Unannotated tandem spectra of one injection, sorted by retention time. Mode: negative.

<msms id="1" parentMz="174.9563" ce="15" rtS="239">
<productMz>74.082 125.014 130.964 131.972 162.078</productMz>
<relInt>295 352 443 523 1000</relInt>
</msms>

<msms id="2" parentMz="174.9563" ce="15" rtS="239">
<productMz>88.983 118.966 130.967</productMz>
<relInt>508 689 1000</relInt>
</msms>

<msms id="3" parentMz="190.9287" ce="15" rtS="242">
<productMz>66.887 88.869 90.878 110.958 180.159</productMz>
<relInt>258 500 606 1000 439</relInt>
</msms>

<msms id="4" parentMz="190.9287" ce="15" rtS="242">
<productMz>102.948 142.325</productMz>
<relInt>1000 900</relInt>
</msms>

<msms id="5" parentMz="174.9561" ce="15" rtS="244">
<productMz>111.166 118.964</productMz>
<relInt>750 1000</relInt>
</msms>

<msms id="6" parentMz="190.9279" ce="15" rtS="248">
<productMz>102.947 148.898</productMz>
<relInt>815 1000</relInt>
</msms>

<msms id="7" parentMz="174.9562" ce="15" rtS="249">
<productMz>86.975 130.965</productMz>
<relInt>1000 516</relInt>
</msms>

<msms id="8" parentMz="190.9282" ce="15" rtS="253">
<productMz>86.886 148.900 180.784</productMz>
<relInt>1000 250 339</relInt>
</msms>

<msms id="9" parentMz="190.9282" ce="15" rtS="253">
<productMz>102.949 129.165 130.909 134.023</productMz>
<relInt>1000 183 268 390</relInt>
</msms>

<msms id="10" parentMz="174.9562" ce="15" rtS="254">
<productMz>68.213 130.966 135.925 146.962</productMz>
<relInt>623 1000 489 361</relInt>
</msms>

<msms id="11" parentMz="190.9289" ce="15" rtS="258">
<productMz>62.935 67.936 102.948 112.852 113.966 118.861 146.939 167.219</productMz>
<relInt>286 161 107 82 179 1000 158 117</relInt>
</msms>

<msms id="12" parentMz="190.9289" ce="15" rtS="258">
<productMz>62.530 89.724 132.906 143.900</productMz>
<relInt>1000 264 458 347</relInt>
</msms>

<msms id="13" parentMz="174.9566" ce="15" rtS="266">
<productMz>130.968 134.154 134.988 138.941 142.015 146.962</productMz>
<relInt>1000 778 822 394 378 333</relInt>
</msms>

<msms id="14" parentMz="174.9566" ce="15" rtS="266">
<productMz>85.088</productMz>
<relInt>1000</relInt>
</msms>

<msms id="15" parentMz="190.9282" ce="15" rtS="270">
<productMz>100.933 132.848 147.916 150.069</productMz>
<relInt>565 1000 522 630</relInt>
</msms>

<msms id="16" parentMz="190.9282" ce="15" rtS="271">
<productMz>105.377 148.901</productMz>
<relInt>485 1000</relInt>
</msms>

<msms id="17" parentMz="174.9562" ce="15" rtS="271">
<productMz>108.002 110.113 130.965 134.026 146.899 149.123</productMz>
<relInt>309 412 351 299 412 1000</relInt>
</msms>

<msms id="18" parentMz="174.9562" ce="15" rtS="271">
<productMz>54.826 65.652 85.947 102.192 134.990</productMz>
<relInt>927 366 779 390 1000</relInt>
</msms>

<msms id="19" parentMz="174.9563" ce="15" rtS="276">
<productMz>113.883 125.100 130.944 130.966</productMz>
<relInt>271 729 224 1000</relInt>
</msms>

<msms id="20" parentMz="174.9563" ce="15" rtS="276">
<productMz>86.977 118.971</productMz>
<relInt>1000 844</relInt>
</msms>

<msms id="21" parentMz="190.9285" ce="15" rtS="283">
<productMz>72.077 77.920 98.934 99.956 106.992 131.161 133.064 162.156 178.019 185.193</productMz>
<relInt>271 271 254 237 237 729 254 1000 338 542</relInt>
</msms>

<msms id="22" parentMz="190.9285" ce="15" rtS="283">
<productMz>93.035 102.949 104.952 146.942</productMz>
<relInt>1000 292 375 396</relInt>
</msms>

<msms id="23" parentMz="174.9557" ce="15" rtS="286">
<productMz>140.940</productMz>
<relInt>1000</relInt>
</msms>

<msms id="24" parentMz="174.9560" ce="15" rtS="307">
<productMz>98.797 102.972 118.964 140.903</productMz>
<relInt>667 957 741 1000</relInt>
</msms>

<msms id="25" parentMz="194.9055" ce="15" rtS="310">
<productMz>125.097 132.873 150.916 153.990 184.907 189.168</productMz>
<relInt>521 400 600 475 575 1000</relInt>
</msms>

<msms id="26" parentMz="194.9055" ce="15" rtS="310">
<productMz>100.001 132.906 148.900 155.048 177.040</productMz>
<relInt>403 209 1000 806 478</relInt>
</msms>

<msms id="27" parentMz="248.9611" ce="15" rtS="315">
<productMz>93.919 98.097 102.040 103.903 180.923 190.899 208.890 217.076 232.866 237.954</productMz>
<relInt>326 1000 816 428 408 286 367 326 714 694</relInt>
</msms>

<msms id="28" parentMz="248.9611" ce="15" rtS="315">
<productMz>75.991 148.076 164.943 185.084</productMz>
<relInt>539 1000 385 436</relInt>
</msms>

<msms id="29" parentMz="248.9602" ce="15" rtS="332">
<productMz>66.053 90.880 122.076 130.043 136.933 136.951 161.817 186.867 187.848 217.903 220.050 232.059 232.978 234.126 237.229</productMz>
<relInt>539 289 442 346 577 539 615 385 808 308 1000 442 404 442 558</relInt>
</msms>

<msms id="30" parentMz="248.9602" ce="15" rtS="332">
<productMz>63.794 80.791 99.330 162.984 197.107</productMz>
<relInt>739 1000 739 783 696</relInt>
</msms>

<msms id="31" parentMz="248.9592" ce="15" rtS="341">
<productMz>57.009 57.928 64.983 76.970 84.986 93.033 139.953 142.896 218.175 238.928</productMz>
<relInt>254 522 358 433 716 582 462 355 1000 269</relInt>
</msms>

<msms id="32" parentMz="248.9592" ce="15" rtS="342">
<productMz>117.547 140.636 235.317</productMz>
<relInt>595 406 1000</relInt>
</msms>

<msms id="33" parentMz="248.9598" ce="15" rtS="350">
<productMz>61.021 112.983 113.966 136.912 136.921 142.971 180.167 184.861 188.860 200.958</productMz>
<relInt>144 202 206 217 175 206 206 289 175 1000</relInt>
</msms>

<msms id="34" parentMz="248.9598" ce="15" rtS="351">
<productMz>132.929 158.908 168.073 168.888</productMz>
<relInt>1000 844 511 933</relInt>
</msms>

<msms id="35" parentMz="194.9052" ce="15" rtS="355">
<productMz>74.986 105.896 113.023 132.123 132.903 134.877 134.924 167.065 177.046</productMz>
<relInt>974 385 795 385 897 1000 868 872 846</relInt>
</msms>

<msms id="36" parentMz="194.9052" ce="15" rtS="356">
<productMz>99.010 119.936 132.907 134.921 137.026 150.914</productMz>
<relInt>818 818 432 341 1000 864</relInt>
</msms>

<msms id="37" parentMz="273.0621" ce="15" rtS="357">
<productMz>53.953 72.062 118.961 133.068 134.957 135.957 136.975 152.972 155.166 162.046 190.863 200.859 210.870 222.011 227.876 230.026 237.042 242.799 248.985 255.050 255.058 258.049 258.968</productMz>
<relInt>308 135 308 366 688 380 237 215 409 373 194 108 115 201 129 373 115 115 208 1000 341 151 280</relInt>
</msms>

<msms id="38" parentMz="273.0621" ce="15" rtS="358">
<productMz>102.881 118.965 120.942 134.960 135.961 146.961 152.969 167.846 177.037 180.956 197.041 208.867 226.879 237.034 237.041 238.042 239.020 253.032 255.048 255.059 256.051 256.062 256.871 263.735 269.862 273.060</productMz>
<relInt>312 850 376 376 226 215 452 226 355 301 333 333 1000 237 699 323 946 161 585 574 292 226 204 269 161 376</relInt>
</msms>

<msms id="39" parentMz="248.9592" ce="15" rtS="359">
<productMz>57.941 81.107 179.948 207.991</productMz>
<relInt>1000 843 952 810</relInt>
</msms>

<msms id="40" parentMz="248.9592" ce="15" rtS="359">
<productMz>109.065 158.920 177.036 207.019 208.078 244.880</productMz>
<relInt>283 450 467 583 533 1000</relInt>
</msms>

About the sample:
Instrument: Waters SYNAPT G2-S
